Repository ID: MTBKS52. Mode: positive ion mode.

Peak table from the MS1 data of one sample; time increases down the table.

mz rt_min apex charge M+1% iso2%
504.461 15.46 3.0e1 - - -
718.691 15.46 2.9e1 - - -
313.899 15.46 1.5e1 - - -
464.410 15.46 1.5e1 - - -
569.578 15.47 4.4e1 - - -
575.532 15.47 4.4e1 - - -
688.670 15.47 3.8e1 - - -
558.500 15.47 3.6e1 - - -
535.491 15.47 3.5e1 - - -
611.632 15.47 2.8e1 - - -
497.488 15.47 2.6e1 - - -
226.955 15.47 2.1e1 - - -
556.459 15.47 1.6e1 - - -
683.633 15.47 1.5e1 - - -
101.963 15.47 1.5e1 - - -
546.497 15.48 6.1e1 - - -
565.545 15.48 5.5e1 - - -
532.483 15.48 5.1e1 - - -
528.541 15.48 3.1e1 - - -
727.675 15.48 1.4e1 - - -
650.656 15.48 5.7e1 - - -
537.512 15.48 5.5e1 - - -
686.651 15.48 4.4e1 - - -
224.995 15.48 1.3e1 - - -
145.954 15.49 4.8e1 - - -
541.550 15.49 4.4e1 - - -
480.459 15.49 3.7e1 - - -
468.450 15.49 3.3e1 - - -
456.449 15.49 2.8e1 - - -
643.592 15.49 2.4e1 - - -
454.444 15.49 1.9e1 - - -
114.014 15.49 1.8e1 - - -
606.586 15.50 7.4e1 - - -
560.518 15.50 7.2e1 - - -
553.547 15.50 5.5e1 - - -
581.579 15.50 4.9e1 - - -
607.595 15.50 4.8e1 - - -
530.471 15.50 3.5e1 - - -
427.299 15.50 3.0e1 - - -
653.681 15.50 2.9e1 - - -
483.469 15.50 2.1e1 - - -
698.643 15.50 1.9e1 - - -
731.706 15.50 1.3e1 - - -
577.542 15.51 4.7e1 - - -
668.630 15.51 3.4e1 - - -
613.544 15.51 2.9e1 - - -
678.678 15.52 5.1e1 - - -
626.554 15.52 3.1e1 - - -
691.681 15.52 2.3e1 - - -
245.878 15.52 2.1e1 - - -
500.518 15.52 1.9e1 - - -
621.614 15.53 4.4e1 - - -
656.606 15.53 3.7e1 - - -
514.529 15.53 3.2e1 - - -
704.705 15.53 3.2e1 - - -
355.282 15.53 1.4e1 - - -
650.645 15.53 6.2e1 - - -
563.535 15.53 6.2e1 - - -
484.484 15.53 5.7e1 - - -
662.656 15.53 5.0e1 - - -
638.646 15.53 4.9e1 - - -
649.640 15.53 3.7e1 - - -
647.636 15.53 3.6e1 - - -
511.492 15.53 3.5e1 - - -
542.564 15.53 3.5e1 - - -
527.231 15.53 3.2e1 - - -
101.966 15.53 1.8e1 - - -
496.483 15.54 7.2e1 - - -
591.563 15.54 5.8e1 - - -
539.533 15.54 5.8e1 - - -
512.520 15.54 5.7e1 - - -
676.662 15.54 4.4e1 - - -
142.988 15.54 3.5e1 - - -
504.452 15.54 3.3e1 - - -
518.458 15.54 3.1e1 - - -
687.637 15.54 1.8e1 - - -
453.771 15.54 1.8e1 - - -
136.020 15.54 1.6e1 - - -
506.469 15.55 6.0e1 - - -
644.614 15.55 5.4e1 - - -
525.518 15.55 5.1e1 - - -
587.527 15.55 3.0e1 - - -
706.722 15.55 2.9e1 - - -
716.697 15.55 2.9e1 - - -
639.669 15.56 2.8e1 - - -
478.434 15.56 2.1e1 - - -
102.507 15.56 1.6e1 - - -
249.921 15.56 1.3e1 - - -
520.486 15.57 7.4e1 - - -
546.508 15.57 6.0e1 - - -
633.610 15.57 4.3e1 - - -
518.470 15.57 3.7e1 - - -
625.640 15.57 3.6e1 - - -
492.451 15.57 2.9e1 - - -
533.495 15.57 2.8e1 - - -
694.723 15.57 2.4e1 - - -
495.487 15.57 1.7e1 - - -
170.093 15.57 1.7e1 - - -
464.418 15.57 1.3e1 - - -
595.595 15.58 4.5e1 - - -
101.010 15.58 2.8e1 - - -
619.437 15.58 1.5e1 - - -
577.550 15.59 5.4e1 - - -
614.552 15.59 5.0e1 - - -
470.469 15.59 3.6e1 - - -
675.650 15.59 3.2e1 - - -
243.880 15.59 2.9e1 - - -
659.631 15.59 2.8e1 - - -
471.330 15.59 2.2e1 - - -
726.683 15.59 1.9e1 - - -
493.449 15.59 1.7e1 - - -
523.501 15.59 5.2e1 - - -
482.468 15.59 4.9e1 - - -
223.985 15.59 4.4e1 - - -
612.551 15.59 3.9e1 - - -
570.595 15.59 3.2e1 - - -
673.653 15.59 2.2e1 - - -
465.262 15.59 2.0e1 - - -
742.710 15.59 1.4e1 - - -
551.535 15.60 6.4e1 - - -
649.645 15.60 3.7e1 - - -
684.644 15.60 3.4e1 - - -
547.510 15.60 2.8e1 - - -
657.611 15.60 2.3e1 - - -
643.605 15.60 2.2e1 - - -
100.961 15.60 1.6e1 - - -
117.956 15.60 1.6e1 - - -
658.618 15.61 5.7e1 - - -
642.592 15.61 5.2e1 - - -
586.535 15.61 5.1e1 - - -
644.604 15.61 4.9e1 - - -
383.276 15.61 2.8e1 - - -
487.342 15.61 1.9e1 - - -
650.654 15.62 7.4e1 - - -
535.500 15.62 4.1e1 - - -
702.681 15.62 3.8e1 - - -
615.563 15.62 3.1e1 - - -
597.614 15.62 3.1e1 - - -
714.679 15.62 2.9e1 - - -
470.460 15.62 2.9e1 - - -
508.263 15.62 1.9e1 - - -
469.458 15.62 1.2e1 - - -
508.477 15.63 6.7e1 - - -
629.574 15.63 2.9e1 - - -
720.715 15.63 2.4e1 - - -
654.557 15.63 2.4e1 - - -
506.243 15.63 2.3e1 - - -
443.328 15.63 1.7e1 - - -
498.500 15.64 5.7e1 - - -
482.461 15.64 5.4e1 - - -
678.684 15.64 5.1e1 - - -
563.523 15.64 4.5e1 - - -
561.519 15.64 3.7e1 - - -
165.988 15.64 2.4e1 - - -
493.459 15.64 2.1e1 - - -
456.458 15.64 2.0e1 - - -
421.322 15.64 1.3e1 - - -
553.552 15.64 5.8e1 - - -
603.558 15.64 4.2e1 - - -
146.981 15.64 3.0e1 - - -
718.702 15.64 2.4e1 - - -
664.667 15.65 5.7e1 1 68 -
621.602 15.65 4.8e1 - - -
558.504 15.65 4.7e1 - - -
506.464 15.65 4.3e1 - - -
495.476 15.65 2.3e1 - - -
306.892 15.65 1.9e1 - - -
490.428 15.65 1.9e1 - - -
511.504 15.66 3.9e1 - - -
680.683 15.66 3.9e1 - - -
518.469 15.66 3.3e1 - - -
684.628 15.66 3.1e1 - - -
624.640 15.67 7.4e1 - - -
591.573 15.67 6.5e1 - - -
614.557 15.67 5.9e1 - - -
507.476 15.67 2.9e1 - - -
453.791 15.67 2.0e1 - - -
454.445 15.67 1.9e1 - - -
245.880 15.67 1.6e1 - - -
609.609 15.68 4.8e1 - - -
484.488 15.68 4.6e1 - - -
243.885 15.68 3.9e1 - - -
573.517 15.68 2.7e1 - - -
683.637 15.68 2.6e1 - - -
110.017 15.68 2.1e1 - - -
669.607 15.68 1.9e1 - - -
789.673 15.68 1.3e1 - - -
539.537 15.69 5.0e1 - - -
611.624 15.69 3.8e1 - - -
617.586 15.69 3.7e1 - - -
661.644 15.69 3.5e1 - - -
657.611 15.69 2.7e1 - - -
478.444 15.69 2.5e1 - - -
140.956 15.69 1.2e1 - - -
581.579 15.69 7.1e1 - - -
113.016 15.69 5.8e1 - - -
504.447 15.69 3.1e1 - - -
492.456 15.69 3.0e1 - - -
693.712 15.69 2.2e1 - - -
667.670 15.69 2.0e1 - - -
508.256 15.69 1.7e1 - - -
501.516 15.69 1.4e1 - - -
674.656 15.70 5.5e1 - - -
542.552 15.70 4.5e1 - - -
597.600 15.70 4.0e1 - - -
687.657 15.70 2.5e1 - - -
443.322 15.70 2.2e1 - - -
138.979 15.70 2.1e1 - - -
144.982 15.71 6.9e1 - - -
676.671 15.71 6.4e1 - - -
572.510 15.71 4.9e1 - - -
663.663 15.71 4.3e1 - - -
525.519 15.71 4.2e1 - - -
393.290 15.71 1.4e1 - - -
284.913 15.71 1.4e1 - - -
591.563 15.72 5.8e1 - - -
498.503 15.72 5.7e1 - - -
569.576 15.72 4.4e1 - - -
158.965 15.72 3.0e1 - - -
103.958 15.72 2.8e1 - - -
101.013 15.72 2.2e1 - - -
682.623 15.72 2.0e1 - - -
369.295 15.72 1.8e1 - - -
399.301 15.72 1.7e1 - - -
101.965 15.72 1.2e1 - - -
226.951 15.73 5.0e1 - - -
537.520 15.73 4.8e1 - - -
651.648 15.73 4.7e1 - - -
647.626 15.73 3.9e1 - - -
694.701 15.73 3.6e1 - - -
142.989 15.73 3.3e1 - - -
355.276 15.73 1.6e1 - - -
593.577 15.74 6.6e1 - - -
480.446 15.74 5.0e1 - - -
649.640 15.74 4.7e1 - - -
497.487 15.74 3.4e1 - - -
533.478 15.74 2.6e1 - - -
703.691 15.74 2.1e1 - - -
613.645 15.74 1.8e1 - - -
750.773 15.74 1.3e1 - - -
609.615 15.75 4.9e1 - - -
598.531 15.75 4.4e1 - - -
509.487 15.75 3.8e1 - - -
567.559 15.75 6.7e1 - - -
549.514 15.75 5.2e1 - - -
635.617 15.75 4.7e1 - - -
504.451 15.75 2.9e1 - - -
701.673 15.75 2.4e1 - - -
529.245 15.75 2.2e1 - - -
456.444 15.75 1.8e1 - - -
644.609 15.76 6.4e1 - - -
586.530 15.76 5.1e1 - - -
486.493 15.76 2.5e1 - - -
605.580 15.77 6.1e1 - - -
570.591 15.77 5.2e1 - - -
583.604 15.77 4.3e1 - - -
704.693 15.77 4.1e1 - - -
670.624 15.77 3.9e1 - - -
547.498 15.77 3.2e1 - - -
601.544 15.77 3.0e1 - - -
481.454 15.77 1.4e1 - - -
188.978 15.77 1.1e1 - - -
141.979 15.78 6.3e1 - - -
664.660 15.78 6.1e1 - - -
617.582 15.78 4.4e1 - - -
226.954 15.78 4.4e1 - - -
706.712 15.78 3.2e1 - - -
471.333 15.78 2.0e1 - - -
490.425 15.78 2.0e1 - - -
136.020 15.78 1.9e1 - - -
114.015 15.78 1.6e1 - - -
752.702 15.78 1.4e1 - - -
494.463 15.79 5.9e1 - - -
688.665 15.79 5.6e1 - - -
551.526 15.79 5.4e1 - - -
532.480 15.79 5.0e1 - - -
589.557 15.79 4.1e1 - - -
468.452 15.79 3.8e1 - - -
651.656 15.79 3.7e1 - - -
243.885 15.79 3.1e1 - - -
520.483 15.80 6.4e1 - - -
427.319 15.80 3.9e1 - - -
492.456 15.80 3.2e1 - - -
470.467 15.80 3.0e1 - - -
341.266 15.80 1.5e1 - - -
508.477 15.80 6.8e1 - - -
653.668 15.80 3.1e1 - - -
716.702 15.80 2.7e1 - - -
667.668 15.80 2.6e1 - - -
734.741 15.80 2.5e1 - - -
487.351 15.80 1.7e1 - - -
545.494 15.80 1.5e1 - - -
770.745 15.80 1.4e1 - - -
110.020 15.80 1.2e1 - - -
625.626 15.81 5.1e1 - - -
631.592 15.81 4.2e1 - - -
535.497 15.81 3.9e1 - - -
700.659 15.81 3.8e1 - - -
663.665 15.81 3.5e1 - - -
756.713 15.81 2.3e1 - - -
138.975 15.81 2.1e1 - - -
648.638 15.82 7.0e1 - - -
600.548 15.82 6.6e1 - - -
541.550 15.82 5.3e1 - - -
186.981 15.82 3.7e1 - - -
673.643 15.82 3.1e1 - - -
521.490 15.82 3.0e1 - - -
102.088 15.82 1.7e1 - - -
112.514 15.83 4.3e1 - - -
533.485 15.83 3.4e1 - - -
527.530 15.83 3.4e1 - - -
687.660 15.83 2.4e1 - - -
519.467 15.83 2.3e1 - - -
744.746 15.83 2.3e1 - - -
456.452 15.83 1.8e1 - - -
101.009 15.83 1.8e1 - - -
114.011 15.83 1.6e1 - - -
170.094 15.83 1.2e1 - - -
621.609 15.84 6.2e1 - - -
690.681 15.84 5.7e1 - - -
518.471 15.84 3.8e1 - - -
661.643 15.84 3.2e1 - - -
492.441 15.84 2.5e1 - - -
464.416 15.84 1.9e1 - - -
685.644 15.84 1.7e1 - - -
627.663 15.84 1.4e1 - - -
638.644 15.85 7.3e1 - - -
563.535 15.85 5.3e1 - - -
441.315 15.85 4.0e1 - - -
698.656 15.85 3.7e1 - - -
112.520 15.85 3.2e1 - - -
714.700 15.85 2.7e1 - - -
497.495 15.85 2.6e1 - - -
542.457 15.85 1.7e1 - - -
485.496 15.85 1.6e1 - - -
672.634 15.86 4.8e1 - - -
115.961 15.86 2.3e1 - - -
722.737 15.86 2.1e1 - - -
399.300 15.86 1.8e1 - - -
579.566 15.86 7.3e1 - - -
495.472 15.86 2.4e1 - - -
720.739 15.86 1.7e1 - - -
695.720 15.86 1.6e1 - - -
452.420 15.86 1.5e1 - - -
145.958 15.87 3.6e1 - - -
694.701 15.87 2.8e1 - - -
265.961 15.87 2.3e1 - - -
754.706 15.87 1.5e1 - - -
110.016 15.87 1.2e1 - - -
508.483 15.88 7.2e1 - - -
674.647 15.88 6.8e1 - - -
609.607 15.88 5.9e1 - - -
628.579 15.88 5.6e1 - - -
619.598 15.88 5.3e1 - - -
656.607 15.88 5.0e1 - - -
485.346 15.88 3.7e1 - - -
443.341 15.88 2.1e1 - - -
507.467 15.88 2.0e1 - - -
678.687 15.89 6.0e1 - - -
639.641 15.89 4.2e1 - - -
507.268 15.89 4.1e1 - - -
511.506 15.89 3.6e1 - - -
573.514 15.89 2.8e1 - - -
595.596 15.90 6.3e1 - - -
621.599 15.90 5.8e1 - - -
569.578 15.90 5.4e1 - - -
535.504 15.90 4.5e1 - - -
158.966 15.90 4.5e1 - - -
441.325 15.90 4.2e1 - - -
480.442 15.90 3.8e1 - - -
521.483 15.90 3.4e1 - - -
687.651 15.90 2.8e1 - - -
430.915 15.90 2.2e1 - - -
165.986 15.90 1.8e1 - - -
652.656 15.91 6.9e1 - - -
581.585 15.91 6.4e1 - - -
623.616 15.91 5.8e1 - - -
603.561 15.91 5.8e1 - - -
520.483 15.91 5.7e1 - - -
572.504 15.91 4.3e1 - - -
542.565 15.91 3.9e1 - - -
470.472 15.91 3.2e1 - - -
530.478 15.91 3.1e1 - - -
500.512 15.91 2.8e1 - - -
142.994 15.91 2.3e1 - - -
638.656 15.91 7.3e1 - - -
534.502 15.91 7.2e1 - - -
664.667 15.91 6.9e1 - - -
546.499 15.91 6.7e1 - - -
617.584 15.91 4.3e1 - - -
523.501 15.91 4.2e1 - - -
587.535 15.91 3.6e1 - - -
679.689 15.91 2.9e1 - - -
454.432 15.91 1.8e1 - - -
658.621 15.92 6.4e1 - - -
586.536 15.92 5.6e1 - - -
673.625 15.92 3.6e1 - - -
559.495 15.92 3.3e1 - - -
641.584 15.92 3.0e1 - - -
675.636 15.92 2.9e1 - - -
